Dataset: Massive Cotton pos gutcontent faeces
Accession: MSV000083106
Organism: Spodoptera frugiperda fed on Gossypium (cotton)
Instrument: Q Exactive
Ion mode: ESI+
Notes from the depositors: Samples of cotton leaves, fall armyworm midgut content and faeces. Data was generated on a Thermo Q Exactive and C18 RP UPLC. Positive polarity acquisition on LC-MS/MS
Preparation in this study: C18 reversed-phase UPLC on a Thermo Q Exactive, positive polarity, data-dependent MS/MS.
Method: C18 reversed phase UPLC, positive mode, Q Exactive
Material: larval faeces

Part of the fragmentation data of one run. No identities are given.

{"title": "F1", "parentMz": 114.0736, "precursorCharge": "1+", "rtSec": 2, "ms2": [[72.9377, 693], [73.0474, 851], [90.9482, 205], [91.0579, 999]]}

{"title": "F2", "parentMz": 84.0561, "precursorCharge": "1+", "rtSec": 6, "ms2": [[51.0323, 51], [72.0285, 51], [84.0562, 999]]}

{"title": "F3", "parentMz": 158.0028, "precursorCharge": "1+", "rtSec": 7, "ms2": [[54.9476, 40], [70.9424, 94], [78.9976, 136], [88.9530, 41], [95.9739, 109], [97.0080, 175], [106.9923, 758], [111.9687, 657], [125.0027, 999], [129.9791, 164], [139.9632, 81], [158.0031, 50]]}

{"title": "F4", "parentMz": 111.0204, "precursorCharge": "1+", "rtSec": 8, "ms2": [[55.8925, 54], [56.9655, 68], [69.9837, 54], [78.9997, 148], [88.0048, 999], [97.0101, 194], [98.1309, 48], [106.0046, 98]]}

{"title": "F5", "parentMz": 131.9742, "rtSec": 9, "ms2": [[80.9933, 85], [90.9038, 84], [97.0079, 81], [99.0037, 373], [104.0091, 110], [122.0194, 999], [126.9984, 38]]}

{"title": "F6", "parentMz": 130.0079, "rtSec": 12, "ms2": [[68.9526, 50], [78.9976, 355], [84.0120, 38], [88.9530, 85], [88.9909, 37], [90.0115, 31], [97.0081, 999], [102.0133, 56], [102.0223, 61], [107.0010, 39], [120.0239, 234], [125.0030, 34], [130.0079, 69]]}

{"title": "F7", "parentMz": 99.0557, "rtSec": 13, "ms2": [[55.0168, 56], [60.9871, 238], [65.9033, 62], [71.0497, 110], [78.9975, 405], [80.9931, 158], [88.0047, 295], [93.0006, 58], [97.0080, 999], [99.0557, 226]]}

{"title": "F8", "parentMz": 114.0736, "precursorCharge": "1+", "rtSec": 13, "ms2": [[72.9377, 726], [73.0474, 763], [90.9482, 241], [91.0578, 999]]}

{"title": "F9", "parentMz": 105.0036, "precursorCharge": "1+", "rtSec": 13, "ms2": [[56.9655, 55], [68.9828, 571], [82.0055, 55], [86.9932, 864], [105.0036, 999]]}

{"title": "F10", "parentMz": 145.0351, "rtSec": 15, "ms2": [[71.9281, 53], [84.9603, 136], [93.0373, 64], [104.0091, 64], [121.9665, 165], [122.0194, 999]]}

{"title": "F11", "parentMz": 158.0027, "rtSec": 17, "ms2": [[54.9475, 33], [70.9424, 60], [78.9976, 98], [95.9739, 110], [97.0081, 164], [106.9923, 799], [111.9687, 611], [125.0027, 999], [129.9792, 154], [139.9633, 72], [158.0028, 33]]}

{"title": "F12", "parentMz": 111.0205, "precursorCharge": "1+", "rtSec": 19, "ms2": [[78.9996, 126], [83.0610, 78], [88.0048, 999], [97.0101, 153], [98.0605, 44], [99.9087, 46], [101.0257, 61]]}

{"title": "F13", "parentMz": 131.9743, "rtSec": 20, "ms2": [[80.9932, 93], [90.9036, 124], [97.0080, 47], [99.0037, 414], [104.0089, 125], [122.0195, 999]]}

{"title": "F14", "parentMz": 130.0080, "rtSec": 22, "ms2": [[60.9872, 41], [68.9526, 46], [78.9976, 353], [88.9530, 103], [97.0081, 999], [102.0134, 53], [102.0221, 44], [106.9924, 38], [120.0238, 284], [125.0026, 37], [130.0078, 60]]}

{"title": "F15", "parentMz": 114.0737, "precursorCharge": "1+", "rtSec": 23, "ms2": [[72.9378, 786], [73.0474, 721], [90.9482, 219], [91.0579, 999], [108.9585, 35]]}

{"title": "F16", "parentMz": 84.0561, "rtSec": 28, "ms2": [[54.0414, 40], [56.0502, 63], [72.0284, 61], [84.0562, 999]]}

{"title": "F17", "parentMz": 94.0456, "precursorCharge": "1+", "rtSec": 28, "ms2": [[52.9544, 48], [62.0245, 381], [68.0310, 51], [71.0298, 999]]}

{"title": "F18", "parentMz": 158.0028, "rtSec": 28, "ms2": [[54.9476, 30], [70.9424, 81], [78.9976, 154], [88.9530, 37], [95.9739, 102], [97.0080, 183], [106.9923, 705], [111.9686, 602], [125.0027, 999], [129.9791, 141], [139.9632, 95], [158.0030, 49]]}

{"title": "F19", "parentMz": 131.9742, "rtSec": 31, "ms2": [[78.9976, 34], [80.9933, 103], [90.9037, 122], [97.0080, 48], [99.0037, 361], [104.0089, 102], [113.9637, 32], [122.0194, 999]]}

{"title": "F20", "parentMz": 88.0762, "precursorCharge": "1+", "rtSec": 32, "ms2": [[56.9654, 246], [70.0658, 971], [71.0135, 69], [71.0497, 83], [88.0762, 999]]}

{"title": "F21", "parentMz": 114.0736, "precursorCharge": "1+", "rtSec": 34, "ms2": [[72.9377, 742], [73.0474, 930], [90.9482, 232], [91.0579, 999]]}

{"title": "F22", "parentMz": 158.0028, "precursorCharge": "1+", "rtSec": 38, "ms2": [[54.9475, 62], [70.9424, 100], [78.9975, 94], [88.9528, 31], [95.9740, 84], [97.0080, 189], [106.9923, 682], [111.9686, 602], [125.0026, 999], [129.9789, 131], [139.9630, 67], [158.0029, 35]]}

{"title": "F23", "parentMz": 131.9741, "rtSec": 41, "ms2": [[72.9374, 39], [80.9933, 110], [90.9036, 142], [99.0038, 433], [104.0090, 103], [122.0195, 999]]}

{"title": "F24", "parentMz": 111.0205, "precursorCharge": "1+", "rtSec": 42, "ms2": [[60.9873, 54], [78.9994, 203], [79.0184, 106], [82.0754, 50], [88.0048, 999], [97.0098, 171], [106.0042, 107]]}

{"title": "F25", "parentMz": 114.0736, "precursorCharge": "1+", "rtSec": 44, "ms2": [[72.9377, 746], [73.0474, 807], [90.9482, 223], [91.0579, 999]]}

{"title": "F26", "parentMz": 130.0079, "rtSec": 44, "ms2": [[68.9526, 50], [78.9975, 311], [88.9529, 97], [97.0081, 999], [102.0134, 44], [102.0221, 66], [120.0239, 277], [130.0079, 69]]}

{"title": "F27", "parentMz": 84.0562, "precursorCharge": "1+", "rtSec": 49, "ms2": [[56.0503, 51], [66.9317, 33], [69.0615, 34], [70.9636, 34], [84.0562, 999]]}

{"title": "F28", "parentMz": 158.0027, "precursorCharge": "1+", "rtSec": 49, "ms2": [[70.9424, 62], [78.9976, 99], [95.9739, 68], [97.0080, 149], [106.9923, 611], [111.9687, 559], [125.0027, 999], [129.9791, 155], [139.9631, 66], [158.0029, 32]]}

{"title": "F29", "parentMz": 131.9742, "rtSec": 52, "ms2": [[80.9935, 70], [90.9037, 119], [97.0081, 34], [99.0036, 332], [104.0094, 93], [122.0194, 999], [126.9984, 32]]}

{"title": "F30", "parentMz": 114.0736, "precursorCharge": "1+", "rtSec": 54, "ms2": [[72.9377, 742], [73.0474, 728], [90.9482, 201], [91.0578, 999]]}

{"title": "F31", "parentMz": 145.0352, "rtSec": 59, "ms2": [[58.9602, 41], [71.0677, 44], [75.0266, 68], [84.9604, 45], [86.8690, 57], [93.0371, 105], [104.0091, 81], [121.9663, 102], [122.0194, 999]]}

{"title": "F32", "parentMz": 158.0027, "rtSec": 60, "ms2": [[54.9475, 37], [70.9423, 72], [78.9976, 93], [88.9528, 50], [95.9738, 58], [97.0080, 202], [106.9923, 721], [111.9687, 599], [125.0027, 999], [129.9789, 140], [139.9630, 67], [158.0029, 41]]}

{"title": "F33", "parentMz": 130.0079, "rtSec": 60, "ms2": [[60.9870, 32], [68.9527, 32], [78.9976, 351], [88.9531, 105], [88.9909, 48], [97.0081, 999], [102.0132, 51], [102.0223, 63], [112.0065, 36], [120.0238, 310], [130.0081, 101]]}

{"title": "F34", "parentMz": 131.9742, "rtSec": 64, "ms2": [[80.9932, 107], [90.9040, 117], [97.0082, 40], [99.0037, 381], [104.0091, 135], [122.0195, 999]]}

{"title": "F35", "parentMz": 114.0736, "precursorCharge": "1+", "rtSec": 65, "ms2": [[72.9377, 691], [73.0474, 744], [90.9482, 263], [91.0578, 999]]}

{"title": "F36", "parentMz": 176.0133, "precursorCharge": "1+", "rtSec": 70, "ms2": [[78.9975, 92], [84.0166, 30], [97.0080, 78], [106.9923, 869], [111.9687, 46], [116.9768, 37], [118.0865, 33], [122.0192, 70], [125.0027, 999], [130.0171, 48], [139.9631, 36], [158.0029, 632], [176.0134, 237]]}

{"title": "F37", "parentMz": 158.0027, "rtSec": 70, "ms2": [[54.9475, 33], [70.9424, 63], [78.9976, 119], [88.9529, 57], [95.9739, 107], [97.0081, 180], [106.9923, 673], [111.9687, 617], [125.0027, 999], [129.9791, 126], [139.9635, 74], [158.0030, 36]]}

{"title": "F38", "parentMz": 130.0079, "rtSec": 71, "ms2": [[60.9871, 48], [68.9527, 57], [78.9976, 400], [84.0116, 33], [88.9531, 94], [88.9908, 34], [97.0080, 999], [102.0134, 70], [102.0223, 100], [105.9615, 35], [120.0238, 332], [125.0028, 42], [130.0082, 60]]}

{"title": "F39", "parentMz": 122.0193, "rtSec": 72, "ms2": [[59.0456, 17], [60.9871, 32], [65.0535, 18], [70.0131, 21], [78.9975, 31], [97.0081, 104], [99.0037, 30], [104.0091, 59], [117.9676, 18], [122.0195, 999]]}

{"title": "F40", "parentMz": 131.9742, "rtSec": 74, "ms2": [[80.9932, 60], [90.9037, 119], [97.0080, 34], [99.0037, 342], [104.0090, 79], [122.0195, 999]]}

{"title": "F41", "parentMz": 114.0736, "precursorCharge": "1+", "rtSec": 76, "ms2": [[72.9377, 715], [73.0474, 783], [90.9482, 222], [91.0578, 999]]}

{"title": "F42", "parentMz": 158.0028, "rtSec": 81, "ms2": [[54.9476, 43], [63.0027, 32], [70.9425, 114], [78.9976, 140], [88.9528, 56], [95.9740, 118], [97.0081, 194], [106.9924, 817], [111.9687, 703], [125.0027, 999], [129.9790, 123], [139.9631, 106], [158.0029, 43]]}

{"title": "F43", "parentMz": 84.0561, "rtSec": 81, "ms2": [[56.0502, 104], [84.0561, 999]]}

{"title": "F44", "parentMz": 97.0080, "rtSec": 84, "ms2": [[56.9406, 48], [60.9871, 131], [69.0455, 72], [78.9977, 343], [97.0080, 999]]}

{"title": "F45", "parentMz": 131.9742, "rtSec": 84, "ms2": [[80.9932, 87], [90.9037, 94], [97.0079, 35], [99.0037, 386], [104.0091, 63], [122.0195, 999]]}

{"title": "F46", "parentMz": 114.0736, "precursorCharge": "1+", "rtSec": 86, "ms2": [[72.9377, 722], [73.0474, 766], [90.9482, 250], [91.0579, 999]]}

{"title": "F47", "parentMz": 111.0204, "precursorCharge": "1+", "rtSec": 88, "ms2": [[78.9994, 119], [83.0611, 66], [88.0047, 999], [97.0099, 161], [106.0046, 81]]}

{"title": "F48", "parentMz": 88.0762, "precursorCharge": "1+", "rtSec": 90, "ms2": [[56.9655, 249], [60.0451, 117], [70.0657, 999], [71.0498, 96], [88.0762, 928]]}

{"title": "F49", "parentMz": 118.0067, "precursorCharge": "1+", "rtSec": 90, "ms2": [[50.8963, 221], [58.0658, 890], [59.0736, 999], [72.0814, 541]]}

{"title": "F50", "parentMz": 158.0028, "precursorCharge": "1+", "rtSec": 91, "ms2": [[54.9476, 32], [70.9425, 97], [78.9976, 83], [88.9528, 36], [95.9739, 103], [97.0081, 153], [106.9923, 616], [111.9687, 586], [125.0027, 999], [129.9791, 117], [130.0167, 34], [139.9630, 70], [158.0028, 54]]}

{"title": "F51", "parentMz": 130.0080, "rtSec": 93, "ms2": [[70.9803, 37], [75.9524, 31], [78.9976, 446], [88.9529, 65], [97.0081, 999], [102.0224, 42], [107.0009, 46], [120.0238, 353], [125.0029, 53], [130.0079, 120]]}

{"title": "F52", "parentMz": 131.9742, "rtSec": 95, "ms2": [[80.9933, 92], [90.9036, 144], [99.0037, 385], [104.0090, 106], [122.0194, 999]]}

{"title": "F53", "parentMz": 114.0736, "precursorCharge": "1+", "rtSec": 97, "ms2": [[72.9378, 720], [73.0474, 753], [75.0268, 30], [90.9482, 233], [91.0579, 999]]}

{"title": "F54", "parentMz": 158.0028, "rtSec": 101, "ms2": [[54.9475, 39], [70.9424, 90], [78.9975, 88], [88.9528, 32], [95.9739, 95], [97.0080, 194], [106.9923, 748], [111.9687, 611], [125.0027, 999], [129.9791, 146], [139.9632, 85], [158.0029, 50]]}

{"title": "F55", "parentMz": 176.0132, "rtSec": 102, "ms2": [[78.9976, 92], [88.9528, 35], [97.0082, 99], [106.9924, 898], [118.0867, 47], [122.0196, 61], [125.0028, 999], [130.0172, 77], [157.9738, 32], [158.0029, 533], [176.0137, 227]]}

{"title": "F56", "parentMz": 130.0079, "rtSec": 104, "ms2": [[68.9527, 81], [74.0970, 47], [78.9977, 317], [88.9531, 83], [88.9907, 62], [97.0081, 999], [102.0132, 35], [102.0223, 30], [107.0011, 35], [120.0239, 290], [130.0083, 62]]}

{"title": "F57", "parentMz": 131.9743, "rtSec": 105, "ms2": [[80.9932, 78], [90.0796, 30], [90.9037, 121], [99.0037, 450], [104.0090, 102], [122.0195, 999]]}

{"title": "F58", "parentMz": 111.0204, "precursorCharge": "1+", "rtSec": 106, "ms2": [[58.0430, 54], [69.0452, 68], [74.9817, 59], [78.9995, 101], [81.9717, 57], [83.9962, 52], [88.0048, 999], [97.0099, 206], [106.0047, 64]]}

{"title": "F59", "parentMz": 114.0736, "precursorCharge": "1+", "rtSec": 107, "ms2": [[72.9378, 704], [73.0474, 775], [90.9482, 236], [91.0579, 999]]}

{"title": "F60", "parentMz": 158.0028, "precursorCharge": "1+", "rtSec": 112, "ms2": [[54.9475, 42], [70.9425, 60], [78.9977, 105], [88.9527, 53], [95.9739, 91], [97.0080, 192], [106.9923, 768], [111.9687, 594], [125.0026, 999], [129.9788, 137], [139.9630, 111], [158.0026, 40]]}

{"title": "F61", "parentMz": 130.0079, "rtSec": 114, "ms2": [[78.9976, 414], [84.0118, 49], [88.9528, 62], [93.8779, 35], [97.0080, 999], [102.0133, 68], [102.0220, 72], [119.9704, 35], [120.0239, 377], [130.0078, 110]]}

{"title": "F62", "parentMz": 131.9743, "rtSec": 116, "ms2": [[80.9933, 76], [90.9037, 127], [97.0079, 38], [99.0037, 377], [104.0090, 90], [113.9642, 36], [122.0195, 999]]}

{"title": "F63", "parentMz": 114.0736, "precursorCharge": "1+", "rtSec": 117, "ms2": [[72.9378, 729], [73.0475, 803], [90.9482, 205], [91.0579, 999]]}

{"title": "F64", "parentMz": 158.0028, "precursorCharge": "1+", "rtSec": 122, "ms2": [[54.9477, 34], [70.9424, 79], [78.9977, 99], [95.9740, 51], [97.0080, 171], [106.9923, 600], [111.9687, 602], [125.0027, 999], [129.9789, 155], [139.9633, 83], [158.0029, 35]]}

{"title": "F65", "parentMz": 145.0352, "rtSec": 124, "ms2": [[75.0268, 65], [84.9601, 78], [93.0370, 78], [104.0089, 74], [108.9727, 55], [121.9662, 152], [122.0195, 999]]}

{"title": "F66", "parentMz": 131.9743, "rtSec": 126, "ms2": [[80.9932, 69], [90.9037, 129], [99.0037, 445], [104.0091, 96], [122.0195, 999]]}

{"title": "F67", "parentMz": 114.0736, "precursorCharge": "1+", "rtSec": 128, "ms2": [[72.9377, 707], [73.0474, 700], [90.9482, 199], [91.0578, 999]]}

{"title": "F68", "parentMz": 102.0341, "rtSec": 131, "ms2": [[56.9655, 900], [60.0450, 40], [61.0080, 63], [70.0132, 453], [79.0185, 999], [85.0288, 48], [88.0235, 89], [97.0079, 30]]}

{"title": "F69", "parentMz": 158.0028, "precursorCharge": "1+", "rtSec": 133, "ms2": [[54.9476, 31], [70.9425, 80], [78.9976, 132], [95.9740, 126], [97.0080, 175], [106.9924, 718], [111.9687, 587], [116.9473, 35], [125.0027, 999], [129.9791, 133], [139.9633, 80], [158.0033, 40]]}

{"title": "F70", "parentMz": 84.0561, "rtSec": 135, "ms2": [[56.0501, 67], [58.9540, 44], [84.0561, 999]]}

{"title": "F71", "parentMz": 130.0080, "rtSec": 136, "ms2": [[68.9527, 40], [74.8874, 30], [78.9976, 357], [84.0117, 49], [88.9531, 99], [88.9790, 32], [88.9907, 32], [97.0081, 999], [102.0136, 56], [102.0221, 71], [107.0012, 45], [120.0237, 284], [120.0329, 38], [130.0081, 104]]}

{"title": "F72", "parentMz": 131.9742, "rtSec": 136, "ms2": [[62.9829, 30], [72.9378, 34], [80.9933, 91], [90.9038, 101], [97.0080, 50], [99.0037, 346], [104.0090, 136], [122.0195, 999]]}

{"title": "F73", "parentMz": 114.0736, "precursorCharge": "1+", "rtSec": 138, "ms2": [[72.9378, 616], [73.0474, 639], [90.9482, 205], [91.0579, 999]]}

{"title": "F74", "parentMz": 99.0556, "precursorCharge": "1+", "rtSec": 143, "ms2": [[54.0260, 52], [55.9046, 49], [56.9656, 68], [60.9871, 285], [71.0498, 225], [78.9976, 335], [79.0189, 57], [80.9932, 218], [88.0048, 173], [95.0512, 52], [97.0080, 999], [99.0557, 218]]}
